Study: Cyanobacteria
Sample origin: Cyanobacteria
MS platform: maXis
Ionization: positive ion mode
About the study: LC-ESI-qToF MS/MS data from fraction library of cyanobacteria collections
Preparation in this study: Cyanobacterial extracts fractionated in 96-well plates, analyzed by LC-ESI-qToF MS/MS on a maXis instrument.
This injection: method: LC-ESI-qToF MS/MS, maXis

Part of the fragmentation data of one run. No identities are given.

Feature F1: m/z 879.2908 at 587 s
strong (>30%): 172.1161 471.1044 472.1041 473.1019
medium (5-30%): 116.0554 163.1157 207.1323 327.9864 399.1882 471.1615 475.0981 578.4832 629.4443 745.5286

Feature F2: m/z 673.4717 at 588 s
strong (>30%): 673.4651
weak (<5%): 133.9878 158.9638 185.0835 253.8703 334.1907 335.1301 391.2047 393.3452 404.9199 460.2119 642.9224 656.4493 670.4240

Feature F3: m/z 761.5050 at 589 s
strong (>30%): 761.4960
weak (<5%): 158.9638 200.9437 286.2597 378.1746 474.8131 479.7222 519.5765 673.4525 731.4341 758.3985 758.8699 759.4780 759.8023

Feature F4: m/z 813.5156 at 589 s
strong (>30%): 745.5196 746.5206
medium (5-30%): 227.9515 299.1405 336.9198 405.8256 430.9165 431.2553 454.1095 743.5112 747.5324 749.7140 813.5100
weak (<5%): 384.8104

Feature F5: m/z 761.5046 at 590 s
strong (>30%): 761.4971
weak (<5%): 163.0757 174.9295 220.1352 226.9471 288.9198 386.0809 467.4181 611.7808 697.3593 710.5186 741.4329 758.4586 759.4902

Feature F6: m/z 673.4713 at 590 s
strong (>30%): 673.4648
weak (<5%): 158.9867 200.9553 246.1981 345.1699 398.8597 404.9125 461.3918 466.2484 472.9292 473.9339 567.2336 642.4360 667.8456

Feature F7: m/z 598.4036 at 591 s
strong (>30%): 598.3999
medium (5-30%): 158.9656 226.9520 270.2326 352.8477 389.2312 416.3296 498.9217 550.7540 587.4181 587.8764 595.9128 596.3761 596.4183

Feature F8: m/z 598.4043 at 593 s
strong (>30%): 598.3962
medium (5-30%): 226.9449 250.2298 277.1565 283.2466 346.3124 362.9262 387.2539 407.3902 429.7020 503.2245 582.7231 591.4905 595.9023

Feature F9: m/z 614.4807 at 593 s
strong (>30%): 614.4743
medium (5-30%): 147.0790 242.2077 290.2061 357.9273 377.2843 402.2927 403.2990 416.3288 486.3968 487.3982 528.4099 577.4022 598.0239

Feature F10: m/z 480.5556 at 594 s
strong (>30%): 480.5502
medium (5-30%): 292.8127 296.3140 443.2620 478.5298
weak (<5%): 153.1214 270.3100 279.0786 290.2029 294.9383 295.1127 404.7316 417.3289 477.2995

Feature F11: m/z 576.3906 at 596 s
strong (>30%): 573.4118 574.4079
medium (5-30%): 226.9473 257.1531 294.9346 430.2385 442.8674 525.7504 529.3848 538.4600 540.8673 557.4337 565.3941 573.8986

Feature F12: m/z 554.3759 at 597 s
strong (>30%): 200.9461 226.9547 233.1492 251.2098 254.1394 368.3646 386.3495 403.2987 417.2346 516.5449 533.3531 543.3741 552.3921 552.6460

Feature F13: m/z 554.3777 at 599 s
strong (>30%): 554.3696
medium (5-30%): 102.1042 107.0848 188.1014 226.9434 282.8889 351.2382 363.7275 373.2906 472.2451 543.8721 551.3428 552.3246 552.3738

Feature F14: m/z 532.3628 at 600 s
strong (>30%): 532.3560
medium (5-30%): 521.3718 522.3788 530.3738
weak (<5%): 144.0770 211.1477 226.9479 336.2710 391.2356 464.1778 497.8277 514.4742 521.8751 529.3809

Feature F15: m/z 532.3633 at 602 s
strong (>30%): 532.3571
medium (5-30%): 226.9493 465.2175 529.3837 530.5168
weak (<5%): 121.0982 166.0851 221.1481 225.1439 254.1485 317.2131 381.2448 521.8730 530.3784

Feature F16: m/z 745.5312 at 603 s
strong (>30%): 745.5217
medium (5-30%): 742.4927 743.5056
weak (<5%): 226.9478 375.2164 377.2181 435.2859 707.5306 724.5385 725.5384 726.5145 741.4890

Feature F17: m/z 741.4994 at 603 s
strong (>30%): 375.2148 376.2096 687.5150 705.5307 723.5421 724.5370
medium (5-30%): 181.1280 265.1747 291.1991 317.2054 336.9392 676.7145 706.5312 725.5151

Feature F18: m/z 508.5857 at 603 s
strong (>30%): 508.5792
medium (5-30%): 500.3665
weak (<5%): 144.0797 152.1131 158.9636 177.1074 197.0492 256.2648 336.7529 397.2542 425.4629 499.3564 506.5248 506.5776

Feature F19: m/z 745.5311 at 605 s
strong (>30%): 745.5229
medium (5-30%): 743.5068
weak (<5%): 191.1354 226.9490 349.9824 376.2499 541.8134 554.1038 652.4963 709.3708 724.5405 741.4886 742.4995 743.6616

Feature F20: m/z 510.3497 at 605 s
strong (>30%): 508.5790 510.3459
medium (5-30%): 139.0363 143.0665 270.3158 367.7701 442.8778
weak (<5%): 107.1014 177.0522 234.0503 254.2798 445.8981 492.5717 508.4915

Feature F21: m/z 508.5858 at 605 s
strong (>30%): 508.5802
medium (5-30%): 219.9402 226.9551 237.0286 240.9268 284.3337 308.9061 329.2358 372.1688 395.2862 451.4165 480.8175 499.3755 506.5667

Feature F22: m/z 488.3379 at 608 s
strong (>30%): 165.1609 184.8802 221.1516 226.9472 254.1382 262.8464 273.1881 279.8203 288.9224 380.2749 477.3270 477.8620 485.8221 486.3428

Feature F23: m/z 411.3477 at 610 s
strong (>30%): 411.3424
weak (<5%): 159.1167 249.1763 271.8213 273.1782 275.2777 297.9193 346.3051 369.1369 371.1680 371.2316 380.7291 409.1598 409.2443

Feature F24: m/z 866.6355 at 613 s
strong (>30%): 226.9518 252.8755 320.8660 866.6329
medium (5-30%): 161.0485 201.1103 227.9549 233.8797 329.2464 413.1559 542.2765 578.8438 592.8138 728.8024

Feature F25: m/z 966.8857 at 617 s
strong (>30%): 494.5657 495.5663
medium (5-30%): 226.9551 495.2998 496.3029 496.5756 966.8749
weak (<5%): 462.8844 493.0659 494.1847 496.3517 497.5723 579.4087 745.5621

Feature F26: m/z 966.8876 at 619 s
strong (>30%): 494.5623 495.5648
medium (5-30%): 219.9163 466.2259 492.5579 493.5634 495.3002 496.2986 686.4684
weak (<5%): 145.8988 265.9827 362.9304 491.3789 653.2097

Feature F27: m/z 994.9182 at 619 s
strong (>30%): 522.5974 523.6001
medium (5-30%): 158.9646 226.9508 288.9260 388.8442 430.9121 520.5719 524.6022 587.1522 686.7396 992.7804 994.9185
weak (<5%): 609.4089

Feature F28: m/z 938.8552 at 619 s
strong (>30%): 466.5361 467.5347
medium (5-30%): 158.9688 169.1236 226.9514 297.8130 344.8550 362.9247 393.7596 399.8055 468.5406 549.3531 826.6733 891.6396

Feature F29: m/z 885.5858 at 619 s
strong (>30%): 494.5631 495.2984
medium (5-30%): 157.8340 226.9520 336.7387 336.9323 410.4641 413.2654 495.5703 496.3013 496.5699 497.2972 609.2910 883.5812

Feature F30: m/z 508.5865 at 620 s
strong (>30%): 508.5808
medium (5-30%): 270.3183
weak (<5%): 226.9521 253.8827 254.1460 256.2647 260.8882 315.2236 372.1603 424.7328 432.7939 451.3690 453.8716 505.3425
